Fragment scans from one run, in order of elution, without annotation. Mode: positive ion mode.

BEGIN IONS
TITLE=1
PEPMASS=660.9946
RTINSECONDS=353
626.7413 53
568.8019 69
564.7982 52
552.8768 99
513.8118 62
512.2252 89
497.2206 54
493.8802 89
485.1969 58
481.0151 58
479.1967 74
437.1829 52
432.8412 68
376.0159 67
375.7381 100
344.9333 53
337.2771 80
328.0538 53
220.0467 64
201.1262 54
146.1618 58
144.0808 81
END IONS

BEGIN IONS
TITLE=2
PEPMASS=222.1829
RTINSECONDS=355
218.8968 24
199.9284 25
191.9448 30
190.9918 23
188.9703 21
179.9726 23
176.9787 28
173.9315 21
170.9667 32
169.0527 25
168.9787 23
158.9720 50
152.9524 100
140.9633 27
138.9648 34
137.9273 27
134.9414 70
122.9512 53
116.9372 22
101.9531 33
97.9915 20
96.9383 34
END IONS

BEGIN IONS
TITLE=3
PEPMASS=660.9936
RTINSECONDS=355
624.5063 27
612.1838 33
597.8072 28
566.7674 26
530.8312 29
498.2048 59
497.2007 100
481.2059 36
480.2053 68
479.8592 32
479.4538 34
479.1908 57
474.8457 33
466.3021 30
423.1616 28
390.9942 41
388.9923 24
344.1908 25
306.2773 30
285.0100 25
280.9291 27
173.1214 28
END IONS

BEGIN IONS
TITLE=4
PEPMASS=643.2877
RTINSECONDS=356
643.2863 52
626.2880 58
576.7465 44
575.7385 57
571.5344 47
521.1686 44
518.7997 48
497.1674 42
463.2367 100
366.6586 56
357.0468 88
341.1220 60
283.0176 78
265.0099 52
239.2355 53
230.9541 57
220.9332 52
203.0556 45
176.9894 45
165.0964 52
157.0897 43
104.1025 55
END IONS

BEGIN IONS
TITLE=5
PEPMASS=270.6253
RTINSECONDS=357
246.9054 49
246.0805 50
240.9253 52
239.9378 53
232.9272 50
224.8940 54
221.9283 56
210.9640 84
206.9159 55
206.0500 48
192.9746 51
192.9563 48
181.0849 48
169.0553 50
162.0750 56
161.1389 50
140.0577 47
136.9332 71
128.9859 100
124.9939 56
109.0952 53
107.0861 73
END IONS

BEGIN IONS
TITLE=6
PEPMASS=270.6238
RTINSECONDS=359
240.9500 36
236.9691 38
234.9637 47
228.9563 40
224.9119 36
212.9458 37
191.0277 43
184.0753 37
178.0554 42
169.0546 41
158.9951 41
154.9990 51
153.0256 38
152.9591 36
141.0298 37
136.1195 50
135.0862 82
124.9776 38
108.0872 45
107.0856 100
104.1106 36
97.9900 43
END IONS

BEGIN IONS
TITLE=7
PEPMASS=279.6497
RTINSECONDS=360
250.1148 16
240.1027 100
230.9632 16
210.9764 17
205.1055 16
198.9758 16
197.1634 17
184.0729 84
181.0283 35
166.0648 19
165.0223 16
162.9493 25
157.0124 16
147.0123 16
143.9924 16
142.0290 19
136.9343 26
130.0246 19
125.0017 36
110.0723 16
104.1079 25
100.9849 16
END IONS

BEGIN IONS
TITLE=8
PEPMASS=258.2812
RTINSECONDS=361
258.2852 37
256.3001 61
254.9645 33
252.9533 33
240.9469 28
240.2863 24
236.9497 67
234.9399 74
228.9803 24
224.9149 32
218.9381 100
216.9328 41
212.9195 42
206.9509 26
201.9229 24
201.0020 26
200.9261 32
173.9315 25
154.9420 43
136.9349 30
110.9951 28
107.0862 25
END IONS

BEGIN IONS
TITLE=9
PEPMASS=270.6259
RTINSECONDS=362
251.9184 100
249.0176 80
240.1074 74
233.9063 60
232.9272 67
221.9252 76
201.9568 61
200.9456 81
200.0100 79
197.7983 76
194.9898 65
194.9020 58
190.9639 66
188.9199 78
181.0849 59
181.0180 62
162.9376 61
156.0389 61
152.0547 81
140.9873 80
139.0093 71
138.0957 67
END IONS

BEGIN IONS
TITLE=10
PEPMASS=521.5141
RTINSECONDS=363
508.0119 25
507.4901 13
505.5001 14
503.3430 19
502.3340 31
489.4805 16
481.8186 15
481.2390 14
475.8133 13
469.8543 16
460.4715 17
454.7115 14
451.4944 24
442.5025 18
442.4784 15
433.4706 16
340.9493 14
337.2744 25
306.1589 16
185.0768 22
184.0754 100
104.1104 15
END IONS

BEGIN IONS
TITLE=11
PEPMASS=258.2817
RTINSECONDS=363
254.9561 30
252.9471 100
251.0568 32
246.0680 31
236.9504 48
235.9402 34
234.9487 61
222.9196 35
218.9403 52
216.9317 30
212.9207 30
210.9866 30
203.9471 39
201.9427 29
201.0274 31
200.9248 48
194.9175 48
191.9420 32
188.9648 33
121.0991 39
110.9762 30
101.9526 30
END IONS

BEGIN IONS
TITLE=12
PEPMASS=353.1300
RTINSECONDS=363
338.9055 38
330.8932 39
326.1004 58
312.9178 38
310.9185 38
305.9222 39
300.9095 40
296.1265 38
265.0941 39
258.0077 66
256.0064 96
248.9561 54
212.9241 83
205.1101 49
203.0963 62
202.1096 40
175.0964 100
170.0853 45
169.0816 76
169.0424 42
160.9765 56
158.9780 90
END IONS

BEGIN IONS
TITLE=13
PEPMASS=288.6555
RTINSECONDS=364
282.0176 50
267.0679 63
255.0902 56
246.9054 52
237.9966 50
234.9423 51
233.0944 72
230.9390 70
218.9793 50
216.9285 77
212.9255 50
210.9756 53
200.9484 58
184.0736 79
180.9564 50
177.0318 100
175.0408 59
162.9376 57
139.0139 56
134.0171 50
118.9232 56
107.0800 54
END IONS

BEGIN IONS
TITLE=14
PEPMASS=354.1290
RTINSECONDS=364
337.2003 50
329.8984 60
325.1083 64
312.9162 100
308.9209 45
306.1659 44
294.9633 51
281.9006 49
272.8844 41
258.0028 41
256.0077 49
248.9736 60
231.9169 42
203.1010 47
198.1147 43
197.1103 48
189.0962 58
184.1022 43
184.0762 83
183.0964 44
169.0838 48
102.0597 41
END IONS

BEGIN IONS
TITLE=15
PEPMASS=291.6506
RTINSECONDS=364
289.1660 36
282.0744 37
274.2117 38
269.9245 40
252.9302 37
242.9188 49
221.9283 45
216.9901 41
210.9663 72
193.1544 39
192.9587 40
184.0763 100
181.0276 43
172.9538 42
167.0482 61
162.9489 42
158.0402 40
131.0023 71
118.9167 38
112.9961 38
97.0677 42
95.0858 38
END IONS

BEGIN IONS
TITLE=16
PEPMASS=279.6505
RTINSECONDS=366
270.9260 50
254.9949 57
241.1169 65
232.9333 53
230.9329 55
210.9692 57
199.9441 61
196.9367 50
184.0766 100
180.9591 83
174.9698 70
159.0263 59
155.0039 55
154.9395 51
149.0207 52
134.9426 90
131.0040 50
130.0223 60
124.9998 73
112.9917 57
104.1061 99
95.0916 65
END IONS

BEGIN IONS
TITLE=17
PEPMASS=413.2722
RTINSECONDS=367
407.0367 53
370.8849 65
370.8769 86
354.8702 93
352.8799 100
346.8864 72
334.8946 70
332.8773 87
320.8949 83
318.8482 53
314.8547 58
302.1432 55
289.1508 54
261.1621 55
256.8810 53
194.0959 64
183.0614 51
137.0010 55
136.9288 55
135.1160 54
127.0373 54
125.0978 51
END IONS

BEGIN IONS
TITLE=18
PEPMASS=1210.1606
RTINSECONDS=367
1127.7769 15
1119.8311 11
1092.6462 26
1058.1362 14
1050.2465 23
943.9952 33
877.5924 18
778.1724 8
701.5620 11
686.9216 8
520.5328 11
500.3007 14
307.1591 16
291.2325 18
290.1628 36
289.3235 8
289.1614 100
END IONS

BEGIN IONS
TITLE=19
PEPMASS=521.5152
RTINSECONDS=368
508.0224 33
507.5044 67
498.4995 100
480.4861 53
477.1460 29
462.8961 28
455.5012 29
451.4977 28
444.0968 30
442.4834 37
438.3363 26
438.1530 29
436.3428 28
424.4686 33
416.8886 26
395.4856 77
361.0478 30
356.9001 26
184.0769 89
136.0638 29
105.1080 40
104.1098 32
END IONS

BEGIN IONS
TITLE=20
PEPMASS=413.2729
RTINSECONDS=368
379.4041 49
372.8899 42
371.8903 57
370.8896 57
355.9908 44
352.8743 100
350.8779 60
347.3956 54
334.8609 61
331.2082 41
320.8938 52
316.8562 71
306.0197 43
302.8563 43
292.9024 54
276.8962 47
274.9141 52
270.1633 44
267.2956 43
173.0350 48
119.0882 43
95.0838 41
END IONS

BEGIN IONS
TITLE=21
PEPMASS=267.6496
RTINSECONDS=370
258.9124 33
254.8646 39
250.1306 38
242.9188 38
212.9952 34
185.0738 39
184.0769 63
181.0233 45
180.9505 33
172.9467 34
163.9630 40
162.9503 75
149.0220 37
139.0327 39
136.9322 61
135.0929 37
133.1086 37
131.0000 38
124.9991 100
118.9219 34
104.1045 37
98.9829 55
END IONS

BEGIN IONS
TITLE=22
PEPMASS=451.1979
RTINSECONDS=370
430.8395 19
424.8459 21
423.1848 24
405.1708 100
394.0525 20
385.1278 24
384.8818 20
372.3510 19
370.1298 21
369.1453 22
366.8834 22
365.3602 24
338.9714 18
328.9031 20
325.2016 22
317.1412 20
313.2790 41
300.9268 25
268.8792 19
193.9241 19
181.0260 20
124.0139 22
END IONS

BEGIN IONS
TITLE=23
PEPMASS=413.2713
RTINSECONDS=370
371.9171 34
370.8882 48
368.8910 47
366.8796 39
361.2899 35
351.3835 36
334.8710 32
332.9563 37
323.2378 35
319.2001 34
319.1113 48
316.8475 41
294.9018 37
292.9085 100
257.0297 34
189.0196 31
184.0779 48
175.1435 32
166.0593 38
155.0014 31
147.0292 32
133.0627 31
END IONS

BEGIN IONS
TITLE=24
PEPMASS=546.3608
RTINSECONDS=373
506.8075 12
487.2096 11
458.5049 13
454.9492 12
438.8382 13
433.8437 12
433.7940 14
430.3687 16
414.8107 12
413.1747 12
380.3466 13
368.8339 13
340.2933 14
339.2976 27
330.9149 12
233.0184 12
198.0363 12
184.0759 100
166.1696 12
143.0102 16
131.0000 14
116.0692 18
END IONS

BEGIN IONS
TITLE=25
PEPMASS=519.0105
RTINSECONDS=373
516.0654 24
507.5515 32
507.5031 100
498.4976 38
493.2656 30
480.5351 28
461.4713 28
459.2950 29
459.2525 47
458.4665 27
454.8558 26
451.4966 66
451.4201 27
447.5131 25
443.0006 25
442.4920 38
424.4850 24
417.8156 31
398.0011 25
382.8854 27
382.4493 31
184.0777 63
END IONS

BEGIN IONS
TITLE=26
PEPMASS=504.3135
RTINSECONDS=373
502.2925 25
499.7800 28
404.8513 33
370.8755 26
365.2727 28
364.3019 41
361.2780 24
348.8103 28
342.8849 26
339.2966 100
338.2537 28
334.8728 26
319.8939 28
272.9279 25
258.0165 32
176.9974 24
164.0114 40
161.1314 28
142.0289 27
122.9656 27
121.1100 27
120.9683 43
END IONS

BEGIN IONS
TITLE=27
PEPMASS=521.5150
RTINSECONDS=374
507.9910 26
498.9984 49
498.5055 32
489.4956 26
480.4937 52
460.2495 28
451.9911 25
451.4908 28
442.4920 45
441.2997 25
428.8630 25
424.4850 43
421.1702 27
420.1824 26
395.4821 52
339.2895 100
336.9263 24
330.8461 24
292.9160 31
267.1427 29
123.0428 25
104.1086 24
END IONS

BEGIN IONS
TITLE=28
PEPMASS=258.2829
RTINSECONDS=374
252.9481 26
236.9486 89
234.9425 63
231.9381 32
223.9221 29
218.9320 28
216.9315 40
213.9198 35
201.9285 40
200.9299 86
198.9224 100
194.9397 26
194.1237 26
192.9545 40
172.9544 50
171.9581 30
156.9326 29
155.9444 36
154.9416 29
136.9322 97
131.9333 33
118.9208 68
END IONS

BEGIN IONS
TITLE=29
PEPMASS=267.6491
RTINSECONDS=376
264.9256 27
250.9874 28
240.0982 28
237.9935 30
230.9329 28
198.9677 45
184.0755 100
180.9555 33
172.9558 32
167.0450 27
166.0721 29
162.9475 34
161.9610 27
142.9435 31
135.9315 29
133.0672 32
131.0027 97
129.9951 30
128.9896 30
118.9260 28
112.9919 84
104.1064 41
END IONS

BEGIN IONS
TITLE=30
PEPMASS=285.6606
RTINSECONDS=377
281.0459 67
269.2057 60
268.8956 58
268.1455 68
260.9306 55
259.9125 65
246.9210 65
228.8870 75
224.8970 57
223.1128 62
212.9226 71
210.9525 60
202.0558 60
200.9484 73
192.9525 100
186.9077 55
154.9457 57
140.9565 74
135.1229 87
112.9934 68
112.0185 69
104.1106 65
END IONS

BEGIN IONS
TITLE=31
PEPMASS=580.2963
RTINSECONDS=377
497.1890 44
490.8332 44
483.2262 60
467.2782 47
466.2376 54
445.2005 49
420.8762 68
414.8391 43
406.8440 49
365.9882 48
309.2065 44
307.2463 43
294.8642 54
286.0290 41
268.0217 42
240.9253 49
240.0642 48
226.9521 50
180.9564 50
162.9452 47
105.1080 52
104.1106 100
END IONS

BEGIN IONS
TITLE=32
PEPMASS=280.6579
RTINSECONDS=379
262.0344 15
254.9927 19
240.1029 79
240.0293 15
237.9290 14
235.9990 24
228.9812 38
210.9690 52
198.9679 24
192.9592 37
184.0729 69
181.0276 14
180.9601 22
174.9502 18
166.9247 16
162.9445 31
154.9436 63
136.9322 100
125.0019 35
118.9214 17
112.9932 61
104.1072 34
END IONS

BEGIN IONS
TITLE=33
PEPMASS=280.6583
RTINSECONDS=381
242.3019 24
241.1049 20
240.1046 24
234.9060 22
233.9185 28
231.0600 20
231.0206 20
228.9800 21
216.9021 20
215.9301 22
210.9711 48
192.9605 24
190.9590 19
184.0741 98
174.9501 34
172.9541 22
154.9402 41
136.9335 100
116.9866 22
116.9328 22
107.0820 19
86.0671 28
END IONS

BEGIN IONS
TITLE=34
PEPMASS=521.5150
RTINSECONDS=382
519.2213 6
507.5006 12
505.3460 6
504.3336 9
498.9839 6
498.5117 9
481.2340 7
468.5136 8
460.5014 7
451.4974 22
442.4853 11
440.8232 8
437.8031 6
424.4939 12
415.8409 7
399.8176 6
395.4844 11
360.3788 7
339.2947 21
185.0764 10
184.0754 100
104.1059 11
END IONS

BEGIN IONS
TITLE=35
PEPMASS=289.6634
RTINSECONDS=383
274.9981 51
269.9180 52
260.9370 53
256.0058 71
248.0857 54
240.0349 48
239.9440 56
237.9890 52
231.9351 50
230.9314 57
226.0146 52
221.0812 54
214.9165 84
209.0720 56
198.9728 56
184.0805 100
177.0530 57
167.0402 54
124.9998 88
112.9939 84
104.1143 60
102.0918 48
END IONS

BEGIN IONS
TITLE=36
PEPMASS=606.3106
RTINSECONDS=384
561.3154 19
560.3093 32
505.3363 12
504.2774 26
501.2319 12
485.2676 11
479.2098 11
475.2204 19
475.2074 16
457.2151 14
445.2010 10
439.8084 12
339.2316 10
323.2056 12
255.0002 12
251.1262 14
236.9722 12
226.9521 12
198.9672 14
180.9671 14
105.1080 11
104.1073 100
END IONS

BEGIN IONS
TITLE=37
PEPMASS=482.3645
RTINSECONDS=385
482.3618 10
464.3831 8
386.8756 9
385.0341 8
360.9344 7
356.3965 7
354.2094 9
339.2929 12
334.8764 8
327.0921 11
237.1131 7
230.9632 11
184.0772 35
166.0683 8
156.0115 7
155.0138 9
126.0054 8
125.0006 12
123.1240 9
121.1012 9
105.1080 12
104.1085 100
END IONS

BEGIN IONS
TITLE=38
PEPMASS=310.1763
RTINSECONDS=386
308.1555 70
299.9091 53
294.1094 53
281.8940 67
273.0528 60
270.9249 100
269.9082 91
260.1307 62
254.8837 59
253.0030 53
242.9622 54
239.9409 69
225.9338 56
213.8907 52
210.9698 52
206.8965 82
192.9597 66
173.9630 53
167.0507 64
156.8952 69
116.9866 62
113.0043 72
END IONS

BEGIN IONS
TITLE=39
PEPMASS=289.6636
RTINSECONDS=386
252.9334 43
251.9405 41
251.1135 56
242.9343 49
242.1161 46
238.9124 56
234.9972 44
231.8896 50
230.9208 77
224.9298 44
222.9256 58
198.9735 51
185.0838 48
184.0739 100
180.9510 41
178.0474 45
167.0481 45
125.1000 45
119.0166 47
118.9949 42
112.0859 51
107.0862 48
END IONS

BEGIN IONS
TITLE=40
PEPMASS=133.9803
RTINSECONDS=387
121.0894 100
120.0804 42
117.0748 34
116.9672 51
116.0006 43
106.9606 46
97.9592 57
END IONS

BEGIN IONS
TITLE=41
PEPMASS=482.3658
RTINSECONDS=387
428.3439 28
408.4070 24
405.8611 24
401.3750 31
400.8011 25
383.0762 24
364.8697 31
361.8878 29
359.3707 31
343.2204 27
335.0112 25
313.2757 25
311.8226 27
308.9336 25
252.8732 31
184.0747 89
181.0233 30
166.0875 27
125.0030 54
106.0056 28
105.1121 28
104.1088 100
END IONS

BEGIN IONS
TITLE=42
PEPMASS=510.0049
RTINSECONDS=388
492.2583 21
460.2110 19
442.7641 19
442.0483 19
428.8342 27
426.8788 27
421.8076 21
419.7215 20
417.1161 23
409.7756 22
401.1079 22
399.4516 23
396.8664 23
388.8988 19
374.8475 19
368.8645 24
340.8611 26
339.2905 100
336.8898 19
210.1612 22
206.1328 21
184.0770 80
END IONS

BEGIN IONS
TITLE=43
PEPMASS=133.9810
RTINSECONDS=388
133.9805 10
132.0705 36
124.9723 37
121.0908 43
120.0853 38
117.0619 33
116.9285 100
115.9706 43
107.0759 35
104.9469 31
87.9084 33
END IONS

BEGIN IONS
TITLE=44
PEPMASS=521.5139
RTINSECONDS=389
520.0016 20
519.2908 20
507.4969 31
504.3563 28
504.1943 20
480.4871 21
479.5017 22
454.0073 22
442.4853 19
434.2169 21
424.4973 22
424.4644 23
407.8562 20
387.8391 21
386.8638 21
344.8852 20
339.3159 22
339.2896 27
277.1824 21
265.1200 21
184.0757 100
104.1091 36
END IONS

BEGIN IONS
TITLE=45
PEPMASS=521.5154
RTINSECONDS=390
519.2349 25
508.0119 27
507.5075 24
498.5012 43
497.1939 25
454.9255 26
451.9920 23
442.4941 44
431.7983 24
430.8394 33
428.7641 26
427.8127 21
424.4854 26
419.2935 22
416.9901 24
404.8888 26
386.1752 23
379.8616 26
340.3028 22
184.0768 100
182.1309 25
104.1072 43
END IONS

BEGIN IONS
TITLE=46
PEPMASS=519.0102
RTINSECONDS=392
507.5335 79
503.7957 44
502.1408 48
499.0150 47
498.5049 95
486.2057 60
471.1969 43
460.8986 48
455.8495 43
451.8557 45
451.4933 84
446.8817 43
445.2761 46
442.4945 59
399.9967 43
395.4874 100
373.1617 48
371.8749 47
353.1353 47
350.9955 44
341.8833 50
184.0833 56
END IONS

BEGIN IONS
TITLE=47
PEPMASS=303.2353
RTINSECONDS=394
260.9177 57
257.9238 34
253.9504 40
243.2105 34
237.8768 34
216.8024 43
201.1685 43
200.9484 40
198.0054 36
176.9338 33
159.1187 44
145.0992 42
137.0103 33
136.9334 36
133.0764 42
130.0791 35
129.0687 36
121.0159 34
119.0878 43
105.0725 100
93.0705 40
91.0541 41
END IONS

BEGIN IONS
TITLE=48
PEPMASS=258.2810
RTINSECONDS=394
255.9587 34
254.9576 34
252.9650 54
241.9210 34
236.9466 100
234.9451 32
230.9390 31
228.9321 39
218.9362 72
216.9355 39
215.0857 43
205.0228 40
202.9422 44
200.9258 95
198.9194 30
180.9591 40
178.9301 33
157.0224 37
139.8882 30
133.9848 64
132.0201 31
96.0235 39
END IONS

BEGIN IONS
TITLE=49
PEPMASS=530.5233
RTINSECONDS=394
519.0128 84
510.0294 65
509.7373 81
506.8478 73
494.2827 62
486.8598 64
471.2851 100
470.8038 66
457.2784 62
444.8520 61
443.1521 62
437.0123 62
428.8671 74
407.2856 71
406.8078 79
389.2553 61
363.1230 75
307.9654 73
306.9945 69
274.9669 66
195.0009 89
145.0475 71
END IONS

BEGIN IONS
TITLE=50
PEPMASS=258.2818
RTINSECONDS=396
254.9612 36
254.9345 28
253.9536 35
252.9685 67
252.9597 35
237.9466 35
236.9516 86
234.9455 65
232.9454 34
231.9381 38
230.9269 58
218.9384 100
218.8821 28
216.9314 32
214.9199 33
200.9256 82
199.9228 29
198.9236 81
194.9119 46
189.1345 34
185.9078 41
118.9449 32
END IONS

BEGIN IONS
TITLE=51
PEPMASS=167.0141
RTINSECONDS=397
165.1501 38
160.9621 14
156.9501 50
153.9724 37
149.1167 57
142.9874 66
140.9565 23
135.0998 46
134.9449 100
120.9611 36
118.9645 54
118.0632 39
108.0046 53
97.9974 57
END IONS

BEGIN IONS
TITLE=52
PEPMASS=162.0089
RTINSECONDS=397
154.9593 43
148.1147 100
148.0881 25
146.0872 45
145.0773 66
136.0081 26
134.9449 38
134.1002 45
134.0286 49
133.9802 49
132.0819 42
129.0416 37
128.0420 31
124.9771 52
124.9220 30
120.9370 46
120.0784 43
118.9362 38
115.9685 54
103.0311 37
101.9511 33
88.9564 45
END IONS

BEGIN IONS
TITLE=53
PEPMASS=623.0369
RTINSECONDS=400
623.0443 100
574.7885 43
558.0362 25
541.0130 24
540.0228 29
511.7973 26
487.8175 27
477.9909 61
461.2641 27
443.2656 25
398.8631 26
357.0580 37
343.2204 25
342.8813 32
331.9574 26
289.1813 26
283.0241 44
265.0112 38
248.9862 23
203.0546 26
184.0725 25
131.0865 26
END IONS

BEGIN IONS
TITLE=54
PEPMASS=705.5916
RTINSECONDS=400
661.2527 7
658.2828 7
642.7205 11
634.7433 12
623.7639 8
590.2888 8
548.7431 10
544.3417 12
534.8831 7
492.9872 10
419.2039 8
400.9087 7
367.8904 8
339.2903 8
335.1350 8
329.1469 11
185.0776 26
184.9728 14
184.0753 100
166.0670 12
133.0879 10
125.0021 17
END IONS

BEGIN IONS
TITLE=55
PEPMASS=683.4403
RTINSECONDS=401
683.4428 100
677.0158 6
653.0696 8
640.2908 6
637.8156 6
626.7512 9
624.7947 6
619.0722 7
606.8234 7
597.9677 7
594.6533 9
578.7508 8
568.8113 7
560.9972 8
550.7604 10
531.8496 7
524.2216 12
504.8828 7
480.8318 7
421.2192 6
300.0953 11
255.1570 9
END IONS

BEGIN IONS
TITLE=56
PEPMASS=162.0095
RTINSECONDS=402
158.9736 30
149.1192 38
147.0920 38
146.0872 23
145.0762 74
142.9837 100
135.1053 57
134.9472 56
134.0953 52
133.9802 59
132.0796 41
118.9384 45
107.9653 50
END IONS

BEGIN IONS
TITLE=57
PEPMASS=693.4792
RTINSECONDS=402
693.4835 100
631.0834 7
587.0102 10
586.2486 9
556.8004 7
550.7870 8
546.8427 8
539.1537 8
534.7864 7
528.7927 8
500.8261 7
422.7727 9
413.2703 14
389.1729 8
366.7081 8
301.1374 7
299.0860 8
261.0367 11
234.2717 12
204.0892 9
185.0756 10
184.0698 8
END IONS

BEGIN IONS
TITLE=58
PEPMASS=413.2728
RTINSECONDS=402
388.9020 59
371.0387 51
370.8937 78
368.8886 60
363.2596 53
354.8706 98
341.2286 55
337.2017 62
334.8691 69
324.2261 50
321.2025 52
319.1989 79
317.8433 71
307.8955 55
302.0948 55
301.1443 49
283.8957 56
277.1062 55
266.2911 50
260.9306 50
226.7392 49
162.9460 100
END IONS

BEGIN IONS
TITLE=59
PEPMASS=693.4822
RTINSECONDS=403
693.4841 100
630.9484 9
596.7858 9
588.7763 9
586.8221 9
582.8660 8
582.8131 8
580.8113 9
574.7408 8
528.7653 7
520.2603 9
487.0003 8
485.2933 11
482.8195 7
459.1315 8
438.9824 10
426.8212 9
419.1753 7
402.8996 7
301.1546 10
275.2050 10
205.0257 12
END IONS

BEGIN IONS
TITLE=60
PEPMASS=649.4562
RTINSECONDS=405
649.4554 100
607.1863 8
591.7644 7
584.9050 10
578.4301 7
559.1933 7
555.7866 8
550.7870 8
530.7716 8
521.8003 8
516.9247 8
492.8458 10
490.9522 7
436.8542 7
420.1905 7
389.9821 8
374.9399 6
348.1936 7
308.1784 8
264.9418 6
175.0856 10
158.9686 8
END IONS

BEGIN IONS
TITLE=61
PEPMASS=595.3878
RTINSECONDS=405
595.3862 100
555.1768 11
504.8425 11
495.2345 10
484.2505 8
478.8439 12
465.8037 10
465.2356 9
455.7943 10
446.2467 10
392.7774 9
364.8810 8
358.1456 9
353.1353 11
348.8995 11
346.1726 14
342.1740 11
339.1583 14
324.9037 9
197.0544 9
133.0856 9
104.1106 16
END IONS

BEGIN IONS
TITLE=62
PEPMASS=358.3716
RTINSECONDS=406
358.3722 100
355.3677 7
353.9136 6
341.3571 13
340.3607 32
332.9199 7
314.9370 8
308.9056 5
306.9081 8
296.9387 6
296.3320 5
290.8997 7
285.8943 6
282.8972 8
279.8893 6
249.1118 7
245.8682 7
242.9312 6
158.9253 6
106.0860 16
102.0897 5
88.0764 6
END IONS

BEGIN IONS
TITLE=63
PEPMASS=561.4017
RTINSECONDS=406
561.4049 100
537.7545 3
507.5291 4
499.3618 3
489.5025 3
476.7775 4
448.8613 3
442.4876 4
406.8881 4
388.8902 4
380.8824 3
374.8128 3
361.8310 4
354.0783 4
322.9194 3
308.9056 3
279.9160 3
263.9030 3
244.1455 3
205.0428 3
173.0769 3
124.1203 3
END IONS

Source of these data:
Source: Homo sapiens
Mass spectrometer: maXis
This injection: method: Bruker maXis qTOF, positive mode, LC-MS/MS; material: sputum; extract: ethyl acetate then methanol; clinical group: cystic fibrosis
Data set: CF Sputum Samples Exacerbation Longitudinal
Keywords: cystic fibrosis, sputum
